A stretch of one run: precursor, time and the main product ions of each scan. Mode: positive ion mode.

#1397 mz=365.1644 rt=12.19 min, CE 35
TOP [>50%]:
274.1731; 305.1249
HIGH [15-50%]:
183.1039; 205.1106; 245.1628; 275.0692; 347.1896
MID [4-15%]:
202.9790; 217.1275; 265.2423; 355.9805
LOW [<4%]:
335.3788

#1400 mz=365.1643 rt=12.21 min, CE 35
TOP [>50%]:
274.1107
HIGH [15-50%]:
275.0752; 283.3424; 305.1888; 347.1929
MID [4-15%]:
203.0095; 205.1854; 217.0734; 284.0389
LOW [<4%]:
246.9531

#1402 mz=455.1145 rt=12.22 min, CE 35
TOP [>50%]:
293.1136
HIGH [15-50%]:
251.1649; 437.3690
MID [4-15%]:
186.9271; 221.0046; 233.0750; 265.0407; 275.0746; 276.3119; 382.2371

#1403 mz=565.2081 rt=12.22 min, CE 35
TOP [>50%]:
255.0200
HIGH [15-50%]:
416.8857
MID [4-15%]:
393.1025; 416.1512
LOW [<4%]:
162.8737

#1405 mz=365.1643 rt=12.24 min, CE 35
TOP [>50%]:
274.1533
HIGH [15-50%]:
205.1411; 305.1356
MID [4-15%]:
203.0546; 275.1310; 296.3367; 347.1728

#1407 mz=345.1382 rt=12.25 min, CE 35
TOP [>50%]:
182.9618
MID [4-15%]:
146.9442; 165.0196

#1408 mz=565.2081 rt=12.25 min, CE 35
TOP [>50%]:
254.9785
HIGH [15-50%]:
416.8334

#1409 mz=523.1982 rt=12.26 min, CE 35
TOP [>50%]:
149.0268; 182.9554
HIGH [15-50%]:
341.0434
MID [4-15%]:
315.1385; 325.1033; 331.3000; 344.0104; 360.1293; 385.0661; 463.1255
LOW [<4%]:
323.1243; 330.3409; 426.2652

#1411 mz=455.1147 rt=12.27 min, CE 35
TOP [>50%]:
293.1638
HIGH [15-50%]:
437.2383
MID [4-15%]:
232.8757; 281.1155; 338.9612; 343.7306; 349.0108; 353.2833; 361.1882; 395.3869

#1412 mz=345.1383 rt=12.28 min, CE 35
TOP [>50%]:
183.0333
MID [4-15%]:
128.9788; 146.9581; 165.0054

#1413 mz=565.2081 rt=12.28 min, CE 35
TOP [>50%]:
255.0658
HIGH [15-50%]:
417.0005
MID [4-15%]:
392.3489; 416.3863
LOW [<4%]:
393.2755

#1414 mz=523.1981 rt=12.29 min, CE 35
TOP [>50%]:
148.9910; 182.9843
HIGH [15-50%]:
341.0481
MID [4-15%]:
149.8578; 164.8246; 295.2473; 312.1785; 357.1971; 374.0683; 375.2465; 377.3452; 406.9993; 419.0818; 425.2092
LOW [<4%]:
178.8393; 221.0915

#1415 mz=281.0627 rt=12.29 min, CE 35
TOP [>50%]:
183.0518; 219.1110; 265.0858
HIGH [15-50%]:
263.0558
MID [4-15%]:
227.0329
LOW [<4%]:
221.1534; 245.0888

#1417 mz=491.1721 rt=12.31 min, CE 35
TOP [>50%]:
149.1351; 473.3458
HIGH [15-50%]:
240.3569; 242.3155; 294.4492; 472.4741

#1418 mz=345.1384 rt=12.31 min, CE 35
TOP [>50%]:
182.9948
MID [4-15%]:
147.0234; 165.0242

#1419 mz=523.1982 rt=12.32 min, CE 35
TOP [>50%]:
149.0035; 182.8967
HIGH [15-50%]:
341.0805; 419.1208
MID [4-15%]:
150.0298; 179.0288; 255.1026; 297.3372; 298.2072; 330.1484; 377.2140; 385.0933; 425.2271; 426.9940; 432.2225

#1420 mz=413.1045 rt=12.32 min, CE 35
TOP [>50%]:
221.0968
HIGH [15-50%]:
231.0390; 248.0988
MID [4-15%]:
273.3339; 290.0169; 291.0917; 301.1369; 304.0368; 315.9579; 376.1266; 384.2599; 394.4040
LOW [<4%]:
167.1016; 254.2773; 281.2402; 302.2808; 347.1599; 350.2956; 365.9532; 367.3562

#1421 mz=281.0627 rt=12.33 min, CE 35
TOP [>50%]:
219.1175; 265.1304
HIGH [15-50%]:
183.0321; 263.1730
MID [4-15%]:
226.9751; 234.9150; 245.1917; 249.0021
LOW [<4%]:
160.9455

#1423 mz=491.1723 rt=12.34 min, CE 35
TOP [>50%]:
148.9129; 296.4842
HIGH [15-50%]:
182.8582; 473.0313

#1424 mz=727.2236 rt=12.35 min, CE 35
TOP [>50%]:
255.0203; 309.0124; 370.3812; 383.1201; 384.7994; 534.2709; 543.0944; 606.5005; 708.3799
HIGH [15-50%]:
367.2427; 475.4969; 527.7614; 697.2338

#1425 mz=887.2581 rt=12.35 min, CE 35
TOP [>50%]:
633.3942; 812.2073

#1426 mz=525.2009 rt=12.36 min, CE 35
TOP [>50%]:
443.5057
HIGH [15-50%]:
363.1942; 453.0000; 507.1533
MID [4-15%]:
183.1960; 376.3235; 391.2757; 444.2070

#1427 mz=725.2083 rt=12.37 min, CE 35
TOP [>50%]:
382.2052; 473.2063; 516.1640; 563.3578; 605.1550
HIGH [15-50%]:
376.3165; 399.3147; 664.1472; 665.3193; 706.1793

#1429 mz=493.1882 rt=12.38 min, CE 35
TOP [>50%]:
149.0005
HIGH [15-50%]:
361.0503
MID [4-15%]:
182.9373; 378.9791

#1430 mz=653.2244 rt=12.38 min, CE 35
TOP [>50%]:
325.0169; 491.0726
HIGH [15-50%]:
311.1661; 490.3452
MID [4-15%]:
310.0706; 342.2203; 342.9996; 473.1517; 486.7693; 504.7454; 635.3082
LOW [<4%]:
306.9438

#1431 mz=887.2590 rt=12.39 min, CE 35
TOP [>50%]:
725.4753

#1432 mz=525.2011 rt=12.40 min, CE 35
TOP [>50%]:
443.7326
HIGH [15-50%]:
273.2519; 362.4050; 363.1487

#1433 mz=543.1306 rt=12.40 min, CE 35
TOP [>50%]:
381.1246
MID [4-15%]:
382.1544
LOW [<4%]:
363.1991

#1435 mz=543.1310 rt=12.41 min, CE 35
TOP [>50%]:
381.1008

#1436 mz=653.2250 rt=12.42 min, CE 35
TOP [>50%]:
325.0308; 491.0325
HIGH [15-50%]:
311.1945
MID [4-15%]:
343.0090; 480.8299; 487.0041
LOW [<4%]:
252.7469; 288.9785; 310.1581; 473.2513; 484.4130

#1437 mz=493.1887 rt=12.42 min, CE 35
TOP [>50%]:
149.0028
HIGH [15-50%]:
379.0882
MID [4-15%]:
182.8240; 361.1559
LOW [<4%]:
327.3608; 345.2564; 475.4958

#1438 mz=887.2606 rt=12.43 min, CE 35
TOP [>50%]:
545.0095; 707.3874

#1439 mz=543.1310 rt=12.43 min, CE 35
TOP [>50%]:
381.1281
MID [4-15%]:
382.2281

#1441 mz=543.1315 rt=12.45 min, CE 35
TOP [>50%]:
381.1104

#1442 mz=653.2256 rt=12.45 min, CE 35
TOP [>50%]:
325.0167; 491.0135
HIGH [15-50%]:
311.1610
MID [4-15%]:
288.9323; 342.8824

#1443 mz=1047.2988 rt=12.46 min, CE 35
TOP [>50%]:
1047.6885

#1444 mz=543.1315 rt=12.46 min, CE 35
TOP [>50%]:
381.0966
MID [4-15%]:
382.1332

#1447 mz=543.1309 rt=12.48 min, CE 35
TOP [>50%]:
381.1133

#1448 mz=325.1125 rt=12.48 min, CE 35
TOP [>50%]:
268.1497
HIGH [15-50%]:
162.9255; 269.2365; 288.8247
MID [4-15%]:
144.9386; 270.9999; 307.1030
LOW [<4%]:
126.9369; 212.1343

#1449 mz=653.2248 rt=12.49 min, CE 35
TOP [>50%]:
325.0802; 490.9390
HIGH [15-50%]:
311.0999; 490.1954
MID [4-15%]:
307.0773; 324.3947

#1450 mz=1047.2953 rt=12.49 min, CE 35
TOP [>50%]:
542.0620; 987.9352

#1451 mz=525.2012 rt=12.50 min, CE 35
TOP [>50%]:
443.7765
HIGH [15-50%]:
363.4313
MID [4-15%]:
345.0250; 461.0560; 507.5653

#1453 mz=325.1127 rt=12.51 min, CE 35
TOP [>50%]:
268.1479
HIGH [15-50%]:
162.8735; 269.1627; 288.8447
MID [4-15%]:
126.9648; 144.9531; 270.9231; 306.9530
LOW [<4%]:
96.9007; 212.1220; 258.9603

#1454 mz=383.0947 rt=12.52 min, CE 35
TOP [>50%]:
291.2396
HIGH [15-50%]:
221.0992; 237.1045; 292.2390; 364.0724; 365.3820
MID [4-15%]:
218.9148; 249.1977; 259.2384; 289.9937; 323.3746; 337.1117

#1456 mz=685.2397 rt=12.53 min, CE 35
TOP [>50%]:
522.7001; 667.1516
HIGH [15-50%]:
356.6874; 369.0524; 371.3517; 485.7376; 503.1052; 513.7176; 518.9592

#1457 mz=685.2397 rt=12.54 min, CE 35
TOP [>50%]:
435.0806; 516.1889
HIGH [15-50%]:
525.1467
MID [4-15%]:
538.7019

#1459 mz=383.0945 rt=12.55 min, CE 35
TOP [>50%]:
291.1990; 292.1237; 365.1832
HIGH [15-50%]:
221.0759
MID [4-15%]:
161.1102; 200.8984; 262.7547; 281.0536; 324.3885; 337.2280

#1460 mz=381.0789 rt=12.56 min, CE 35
TOP [>50%]:
289.9679; 345.1897; 363.1964
HIGH [15-50%]:
200.9960; 219.1519; 247.1487; 362.2345
MID [4-15%]:
157.0482; 173.1138; 183.1647; 233.2941; 259.0948; 272.2574; 275.2922; 291.2097; 305.1356; 317.2001; 320.1930; 334.3672; 335.2418
LOW [<4%]:
124.9446; 131.0368; 193.2089; 211.0380; 295.8779

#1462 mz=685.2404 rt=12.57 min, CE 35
TOP [>50%]:
343.3223; 523.0263
HIGH [15-50%]:
369.2785; 370.1511; 404.8070; 505.3233; 506.0831; 519.1487; 583.3216; 608.9053; 649.0646
MID [4-15%]:
363.2639; 586.8172

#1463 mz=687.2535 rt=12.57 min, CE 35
TOP [>50%]:
325.0404; 341.2130; 344.2131; 345.2407; 488.9934; 524.1342; 535.1769; 669.2689
HIGH [15-50%]:
435.0605; 516.2139

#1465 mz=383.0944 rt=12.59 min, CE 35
TOP [>50%]:
221.0671; 291.1002; 365.4065
HIGH [15-50%]:
156.0504; 203.0440; 230.1414; 236.9985; 249.2077; 277.0074; 300.1772; 311.2233; 318.1212; 341.3950; 346.1291; 347.2125

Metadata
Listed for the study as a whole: Petroselinum crispum, blank sample
Instrument: LTQ-FT (Thermo Fisher Scientific)
Sample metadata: tissue: shoot; treatment: cultivation shelf grown, 15N labeled; organism: Petroselinum crispum
Study: LC-MS analysis of parsley
Repository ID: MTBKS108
